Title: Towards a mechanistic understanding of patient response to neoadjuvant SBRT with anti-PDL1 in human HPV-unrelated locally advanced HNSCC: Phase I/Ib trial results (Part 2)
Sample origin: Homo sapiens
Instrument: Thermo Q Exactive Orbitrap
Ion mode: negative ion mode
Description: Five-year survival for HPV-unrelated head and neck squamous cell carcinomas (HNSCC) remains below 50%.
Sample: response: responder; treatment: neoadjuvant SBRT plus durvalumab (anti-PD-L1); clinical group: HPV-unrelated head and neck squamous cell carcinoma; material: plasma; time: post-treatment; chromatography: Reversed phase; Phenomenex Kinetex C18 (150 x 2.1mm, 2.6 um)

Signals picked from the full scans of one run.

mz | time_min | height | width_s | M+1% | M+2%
150.001 | 0.07 | 6.1e3 | 15 | - | -
159.939 | 0.07 | 4.2e3 | 5 | - | -
93.000 | 0.07 | 3.8e3 | 4 | - | -
129.018 | 0.08 | 6.0e3 | 12 | - | -
137.071 | 0.08 | 4.8e3 | 9 | - | -
157.024 | 0.08 | 4.6e3 | 8 | - | -
203.092 | 0.09 | 5.3e3 | 4 | - | -
154.086 | 0.09 | 5.0e3 | 6 | - | -
201.077 | 0.09 | 4.7e3 | 5 | - | -
124.003 | 0.09 | 4.6e3 | 3 | - | -
131.035 | 0.10 | 1.3e4 | 9 | - | -
164.082 | 0.10 | 4.6e3 | 4 | - | -
180.972 | 0.10 | 4.0e3 | 5 | - | -
188.010 | 0.10 | 3.5e3 | 5 | - | -
152.885 | 0.10 | 6.5e3 | 5 | - | -
166.993 | 0.10 | 4.3e3 | 8 | - | -
110.071 | 0.10 | 3.8e3 | 9 | - | -
147.055 | 0.11 | 4.3e3 | 6 | - | -
133.014 | 0.13 | 5.5e3 | 5 | - | -
106.016 | 0.13 | 5.4e3 | 7 | - | -
133.998 | 0.15 | 6.2e3 | 6 | - | -
163.025 | 0.15 | 6.1e3 | 6 | - | -
178.942 | 0.17 | 2.1e4 | 24 | - | -
218.982 | 0.17 | 9.7e3 | 24 | - | -
138.928 | 0.17 | 8.0e3 | 24 | - | -
180.939 | 0.17 | 7.7e3 | 25 | - | -
318.930 | 0.17 | 7.4e3 | 3 | - | -
206.980 | 0.17 | 6.3e3 | 28 | - | -
155.960 | 0.17 | 5.5e3 | 17 | - | -
147.963 | 0.17 | 5.5e3 | 9 | - | -
276.919 | 0.17 | 5.2e3 | 3 | - | -
190.975 | 0.17 | 5.1e3 | 6 | - | -
159.939 | 0.17 | 5.1e3 | 7 | - | -
139.075 | 0.17 | 4.4e3 | 4 | - | -
246.886 | 0.17 | 4.2e3 | 3 | - | -
174.066 | 0.17 | 3.9e3 | 5 | - | -
169.050 | 0.17 | 3.7e3 | 3 | - | -
192.958 | 0.17 | 3.6e3 | 4 | - | -
200.880 | 0.18 | 3.7e3 | 4 | - | -
162.019 | 0.19 | 4.2e3 | 6 | - | -
155.034 | 0.19 | 3.6e3 | 4 | - | -
126.038 | 0.20 | 4.4e3 | 6 | - | -
158.089 | 0.20 | 3.9e3 | 2 | - | -
201.077 | 0.20 | 3.9e3 | 7 | - | -
232.975 | 0.21 | 8.6e3 | 21 | - | -
391.021 | 0.21 | 5.0e3 | 9 | - | -
199.804 | 0.22 | 9.4e3 | 10 | - | -
162.055 | 0.22 | 4.5e3 | 6 | - | -
147.055 | 0.22 | 5.1e3 | 9 | - | -
152.034 | 0.22 | 4.5e3 | 3 | - | -
143.035 | 0.22 | 4.3e3 | 10 | - | -
204.943 | 0.23 | 8.7e3 | 22 | - | -
174.969 | 0.23 | 6.6e3 | 11 | - | -
172.105 | 0.23 | 3.8e3 | 4 | - | -
199.920 | 0.23 | 3.7e3 | 6 | - | -
219.175 | 0.23 | 3.4e3 | 4 | - | -
197.807 | 0.24 | 2.0e4 | 12 | - | -
195.810 | 0.24 | 1.8e4 | 11 | - | -
131.035 | 0.24 | 1.7e4 | 9 | - | -
207.967 | 0.24 | 5.9e3 | 17 | - | -
204.966 | 0.24 | 5.8e3 | 9 | - | -
235.962 | 0.24 | 5.5e3 | 6 | - | -
135.066 | 0.24 | 5.0e3 | 6 | - | -
209.067 | 0.24 | 4.9e3 | 2 | - | -
114.042 | 0.24 | 4.1e3 | 9 | - | -
96.031 | 0.26 | 4.2e3 | 9 | - | -
158.938 | 0.28 | 4.3e3 | 6 | - | -
203.092 | 0.28 | 3.8e3 | 3 | - | -
188.009 | 0.29 | 8.9e3 | 19 | - | -
129.018 | 0.29 | 5.9e3 | 6 | - | -
168.102 | 0.29 | 3.8e3 | 6 | - | -
166.923 | 0.30 | 1.2e4 | 25 | - | -
197.903 | 0.30 | 6.7e3 | 6 | - | -
139.039 | 0.30 | 6.6e3 | 18 | - | -
100.014 | 0.30 | 5.4e3 | 17 | - | -
131.035 | 0.31 | 1.3e4 | 4 | - | -
148.948 | 0.31 | 8.9e3 | 17 | - | -
146.996 | 0.31 | 4.9e3 | 9 | - | -
129.988 | 0.31 | 4.7e3 | 4 | - | -
102.063 | 0.31 | 4.6e3 | 6 | - | -
174.066 | 0.31 | 3.7e3 | 5 | - | -
158.977 | 0.32 | 1.1e5 | 17 | 11 | -
172.993 | 0.32 | 1.1e5 | 19 | - | -
164.926 | 0.32 | 4.0e4 | 24 | - | -
214.948 | 0.32 | 1.2e4 | 28 | - | -
102.987 | 0.32 | 8.6e3 | 17 | - | -
218.959 | 0.32 | 8.4e3 | 21 | - | -
101.974 | 0.32 | 7.0e3 | 14 | - | -
167.056 | 0.32 | 7.0e3 | 19 | - | -
158.045 | 0.32 | 6.4e3 | 3 | - | -
226.965 | 0.32 | 6.2e3 | 13 | - | -
123.008 | 0.32 | 5.7e3 | 14 | - | -
147.963 | 0.32 | 5.6e3 | 15 | - | -
207.105 | 0.32 | 5.4e3 | 10 | - | -
318.929 | 0.32 | 5.1e3 | 11 | - | -
152.034 | 0.32 | 5.0e3 | 4 | - | -
145.024 | 0.32 | 4.9e3 | 4 | - | -
180.972 | 0.32 | 4.9e3 | 8 | - | -
138.055 | 0.32 | 4.3e3 | 13 | - | -
138.889 | 0.32 | 4.3e3 | 10 | - | -
180.965 | 0.32 | 3.9e3 | 4 | - | -
187.009 | 0.32 | 7.7e4 | 20 | - | -
201.025 | 0.32 | 4.8e4 | 20 | 16 | 22
130.982 | 0.32 | 3.9e4 | 19 | - | -
208.960 | 0.32 | 1.4e4 | 19 | - | -
189.006 | 0.32 | 1.2e4 | 13 | - | -
192.964 | 0.32 | 1.0e4 | 24 | - | -
190.928 | 0.32 | 1.0e4 | 21 | - | -
146.937 | 0.32 | 9.2e3 | 21 | - | -
96.976 | 0.32 | 7.1e3 | 5 | - | -
119.961 | 0.32 | 6.6e3 | 15 | - | -
129.017 | 0.32 | 6.5e3 | 4 | - | -
128.003 | 0.32 | 6.4e3 | 9 | - | -
232.921 | 0.32 | 6.4e3 | 18 | - | -
146.965 | 0.32 | 5.8e3 | 11 | - | -
163.025 | 0.32 | 5.4e3 | 6 | - | -
116.070 | 0.32 | 5.4e3 | 10 | - | -
257.819 | 0.32 | 4.9e3 | 11 | - | -
154.013 | 0.32 | 4.7e3 | 5 | - | -
83.049 | 0.32 | 4.5e3 | 3 | - | -
144.065 | 0.32 | 4.3e3 | 5 | - | -
162.018 | 0.33 | 3.7e3 | 6 | - | -
133.014 | 0.36 | 5.8e3 | 6 | - | -
228.964 | 0.37 | 7.1e3 | 25 | - | -
189.966 | 0.37 | 4.7e3 | 5 | - | -
192.927 | 0.38 | 1.2e4 | 8 | - | -
159.014 | 0.38 | 9.8e3 | 19 | - | -
222.976 | 0.38 | 6.9e3 | 18 | - | -
204.966 | 0.38 | 6.0e3 | 10 | - | -
191.946 | 0.38 | 5.5e3 | 15 | - | -
167.070 | 0.38 | 4.7e3 | 5 | - | -
158.045 | 0.39 | 4.4e3 | 8 | - | -
275.930 | 0.39 | 4.2e3 | 5 | - | -
156.998 | 0.39 | 3.6e3 | 4 | - | -
144.998 | 0.41 | 2.6e4 | 19 | 17 | -
76.011 | 0.41 | 5.9e3 | 15 | - | -
207.105 | 0.41 | 4.9e3 | 5 | - | -
150.001 | 0.41 | 4.6e3 | 6 | - | -
232.997 | 0.41 | 4.4e3 | 4 | - | -
96.031 | 0.41 | 4.3e3 | 6 | - | -
240.981 | 0.41 | 4.2e3 | 5 | - | -
154.946 | 0.42 | 5.5e3 | 7 | - | -
152.034 | 0.42 | 5.5e3 | 4 | - | -
220.995 | 0.42 | 4.9e3 | 5 | - | -
128.003 | 0.42 | 4.4e3 | 4 | - | -
153.091 | 0.43 | 4.6e3 | 12 | - | -
203.092 | 0.43 | 4.1e3 | 3 | - | -
121.014 | 0.44 | 5.4e3 | 8 | - | -
115.001 | 0.44 | 4.6e3 | 6 | - | -
154.086 | 0.44 | 4.4e3 | 7 | - | -
135.038 | 0.44 | 3.7e3 | 6 | - | -
90.932 | 0.44 | 2.8e4 | 16 | - | -
91.930 | 0.44 | 2.2e4 | 16 | - | -
145.051 | 0.44 | 1.5e4 | 9 | - | -
222.955 | 0.44 | 1.2e4 | 18 | - | -
176.949 | 0.44 | 1.1e4 | 15 | - | -
107.925 | 0.44 | 1.1e4 | 15 | - | -
102.932 | 0.44 | 6.7e3 | 11 | - | -
130.058 | 0.44 | 5.2e3 | 14 | - | -
148.938 | 0.44 | 5.1e3 | 5 | - | -
150.953 | 0.44 | 4.8e3 | 18 | - | -
120.923 | 0.44 | 3.6e3 | 3 | - | -
169.122 | 0.45 | 5.6e3 | 6 | - | -
108.922 | 0.45 | 5.5e3 | 15 | - | -
126.038 | 0.45 | 5.1e3 | 5 | - | -
147.019 | 0.47 | 4.2e3 | 4 | - | -
158.938 | 0.49 | 6.0e3 | 8 | - | -
106.016 | 0.49 | 5.3e3 | 8 | - | -
163.025 | 0.49 | 4.3e3 | 5 | - | -
106.927 | 0.49 | 1.5e4 | 16 | - | -
194.923 | 0.49 | 9.0e3 | 16 | - | -
153.922 | 0.49 | 5.9e3 | 11 | - | -
128.009 | 0.49 | 5.8e3 | 4 | - | -
190.975 | 0.49 | 5.4e3 | 16 | - | -
173.056 | 0.49 | 5.3e3 | 4 | - | -
100.014 | 0.49 | 5.0e3 | 9 | - | -
93.019 | 0.49 | 4.7e3 | 11 | - | -
129.988 | 0.49 | 4.3e3 | 7 | - | -
160.938 | 0.50 | 3.2e4 | 17 | - | -
155.960 | 0.50 | 5.1e3 | 4 | - | -
177.041 | 0.50 | 4.9e3 | 3 | - | -
193.926 | 0.51 | 2.9e4 | 17 | - | -
243.909 | 0.51 | 1.4e4 | 16 | - | -
232.975 | 0.51 | 8.5e3 | 2 | - | -
115.002 | 0.51 | 5.9e3 | 3 | - | -
234.975 | 0.52 | 6.7e4 | 17 | - | -
235.973 | 0.52 | 6.4e4 | 18 | - | -
177.967 | 0.52 | 6.2e4 | 17 | - | -
149.936 | 0.52 | 4.8e4 | 16 | - | -
221.957 | 0.52 | 3.8e4 | 19 | - | -
146.922 | 0.52 | 3.2e4 | 15 | - | -
220.960 | 0.52 | 3.0e4 | 16 | - | -
207.941 | 0.52 | 2.8e4 | 19 | - | -
236.971 | 0.52 | 2.4e4 | 16 | - | -
162.933 | 0.52 | 1.7e4 | 16 | - | -
148.918 | 0.52 | 1.2e4 | 11 | - | -
147.920 | 0.52 | 1.1e4 | 14 | - | -
92.928 | 0.52 | 9.2e3 | 11 | - | -
121.941 | 0.52 | 8.4e3 | 17 | - | -
90.922 | 0.52 | 7.3e3 | 16 | - | -
